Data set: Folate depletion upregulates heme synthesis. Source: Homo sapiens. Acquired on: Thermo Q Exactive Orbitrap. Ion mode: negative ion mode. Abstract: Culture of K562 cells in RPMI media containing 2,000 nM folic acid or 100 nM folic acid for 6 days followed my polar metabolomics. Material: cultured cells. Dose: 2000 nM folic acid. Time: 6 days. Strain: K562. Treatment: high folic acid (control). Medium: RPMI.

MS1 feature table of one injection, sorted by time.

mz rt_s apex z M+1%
473.069 240 1.4e5 1 25
127.009 240 1.3e5 - -
125.024 240 1.1e5 - -
129.092 240 9.4e4 - -
276.044 240 9.2e4 - -
267.014 240 9.2e4 - -
232.082 240 8.6e4 - -
287.052 242 4.3e5 - -
261.061 242 3.8e5 1 11
133.051 242 3.5e5 - -
210.002 242 2.1e5 - -
420.078 242 2.1e5 1 27
429.079 242 2.1e5 1 19
126.999 242 1.2e5 - -
402.068 242 1.1e5 - -
287.004 242 1.1e5 - -
290.088 242 9.8e4 - -
229.083 242 9.4e4 - -
847.595 242 8.4e4 - -
139.999 242 8.2e4 - -
130.998 244 4.6e5 - -
348.057 244 4.1e5 1 13
177.040 244 2.2e5 - -
314.052 244 2.2e5 - -
197.057 244 1.6e5 - -
113.036 244 1.6e5 - -
161.028 244 1.5e5 - -
103.040 244 1.3e5 - -
376.089 244 1.2e5 - -
116.959 244 9.0e4 - -
265.056 246 1.1e5 - -
272.041 247 3.5e5 - -
263.041 247 1.9e5 - -
240.012 247 1.0e5 - -
330.047 249 4.6e5 1 14
155.083 249 3.7e5 - -
110.036 249 3.5e5 - -
331.031 249 2.8e5 - -
155.046 249 2.6e5 - -
368.110 249 2.1e5 - -
251.077 249 1.7e5 - -
201.023 249 8.3e4 - -
129.019 251 6.9e5 - -
134.061 251 5.2e5 1 11
219.015 251 3.7e5 - -
213.051 251 3.3e5 - -
159.041 251 2.8e5 - -
184.061 251 2.5e5 - -
357.047 251 2.4e5 - -
415.052 251 1.9e5 - -
248.973 251 1.4e5 - -
239.019 251 1.0e5 - -
219.051 251 9.7e4 - -
201.088 251 8.1e4 - -
231.051 253 6.4e5 - -
298.057 253 4.0e5 - -
164.035 253 1.1e5 - -
224.044 253 1.1e5 - -
367.105 253 8.3e4 - -
103.007 253 8.0e4 - -
241.035 255 4.7e5 - -
163.014 255 3.0e5 - -
303.036 255 1.8e5 - -
228.015 255 1.7e5 - -
413.036 255 1.5e5 - -
341.051 255 1.2e5 - -
299.041 255 9.4e4 - -
195.041 255 8.5e4 - -
310.057 255 8.4e4 - -
359.073 256 1.1e5 - -
180.030 257 5.7e5 - -
139.015 257 1.6e5 - -
330.083 257 1.1e5 - -
380.083 257 8.7e4 - -
185.045 257 8.4e4 - -
443.047 259 1.5e5 - -
126.020 260 6.0e5 - -
205.035 260 3.7e5 - -
166.014 260 1.2e5 - -
170.009 260 8.7e4 - -
239.140 260 8.6e4 - -
276.072 261 1.5e5 - -
75.011 262 4.2e5 - -
351.057 262 2.3e5 1 21
353.099 262 1.4e5 - -
347.073 263 1.1e5 - -
350.109 264 5.9e5 1 17
142.996 264 3.9e5 - -
263.004 264 1.3e5 - -
323.062 264 1.2e5 - -
146.908 264 9.3e4 - -
189.034 264 8.9e4 - -
232.046 265 4.0e5 - -
439.099 265 3.6e5 1 24
192.051 266 7.5e5 - -
159.030 266 6.0e5 - -
253.046 266 4.8e5 1 11
318.083 266 3.5e5 - -
396.057 266 2.3e5 1 19
240.085 266 2.1e5 - -
437.214 266 1.8e5 1 20
74.991 266 1.8e5 - -
214.072 266 1.7e5 - -
315.036 266 1.7e5 - -
415.052 266 1.5e5 - -
322.114 266 1.5e5 - -
261.025 266 1.4e5 - -
329.062 266 1.4e5 - -
343.078 266 1.3e5 - -
191.020 266 1.2e5 - -
130.014 266 1.2e5 - -
443.047 266 1.2e5 - -
413.036 266 1.2e5 - -
257.030 266 1.1e5 - -
172.958 266 1.1e5 - -
321.082 266 1.0e5 - -
329.099 266 9.7e4 - -
282.062 266 9.7e4 - -
297.109 266 9.3e4 - -
297.025 266 9.2e4 - -
235.046 266 8.7e4 - -
269.030 267 5.2e5 1 16
271.057 267 4.7e5 1 14
234.008 267 1.0e5 - -
132.012 268 5.1e5 - -
217.035 268 3.5e5 - -
386.969 268 3.5e5 - -
265.002 268 3.1e5 - -
352.125 268 2.7e5 - -
251.041 268 2.6e5 - -
354.046 268 2.3e5 1 22
319.048 268 2.1e5 - -
88.040 268 1.9e5 - -
115.999 268 1.6e5 - -
100.004 268 1.5e5 - -
303.083 268 1.2e5 - -
440.141 268 9.3e4 - -
334.058 268 9.0e4 - -
262.057 268 8.8e4 - -
357.075 269 4.1e5 1 37
359.115 269 3.2e5 - -
364.125 269 1.1e5 - -
206.067 270 7.4e5 - -
101.024 270 6.0e5 - -
230.030 270 5.0e5 1 19
146.082 270 2.7e5 - -
242.067 270 2.5e5 - -
358.041 270 2.2e5 1 9
218.092 270 2.1e5 - -
342.045 270 2.1e5 - -
356.079 270 2.0e5 - -
281.041 270 1.8e5 - -
329.032 270 1.7e5 - -
332.043 270 1.7e5 - -
427.133 270 1.4e5 - -
166.051 270 1.4e5 - -
291.053 270 1.3e5 - -
345.094 270 1.3e5 - -
288.053 270 1.2e5 - -
243.014 270 1.2e5 - -
154.051 270 1.1e5 - -
294.073 270 1.1e5 - -
219.101 270 1.0e5 - -
369.057 270 1.0e5 - -
348.074 270 1.0e5 - -
312.035 270 9.9e4 - -
441.115 270 9.3e4 - -
338.052 270 9.3e4 - -
355.078 270 9.0e4 - -
149.994 270 8.7e4 - -
332.976 270 8.5e4 - -
559.124 270 8.4e4 - -
425.003 272 8.4e5 - -
373.104 272 5.5e5 1 29
288.041 272 4.0e5 - -
363.074 272 3.9e5 1 19
477.069 272 3.6e5 1 30
361.059 272 9.9e4 - -
99.009 273 8.5e5 - -
304.067 273 5.3e5 1 15
430.060 273 4.0e5 - -
112.004 273 4.0e5 - -
430.099 273 3.9e5 - -
374.073 273 3.7e5 - -
332.062 273 3.6e5 1 18
149.045 273 3.2e5 - -
119.035 273 2.9e5 - -
184.062 273 2.5e5 - -
183.041 273 2.3e5 - -
424.036 273 2.1e5 - -
363.037 273 2.1e5 - -
260.041 273 2.0e5 - -
133.051 273 2.0e5 - -
263.040 273 1.9e5 - -
322.077 273 1.9e5 - -
228.127 273 1.8e5 - -
267.062 273 1.8e5 - -
285.025 273 1.8e5 - -
387.057 273 1.6e5 - -
163.051 273 1.6e5 - -
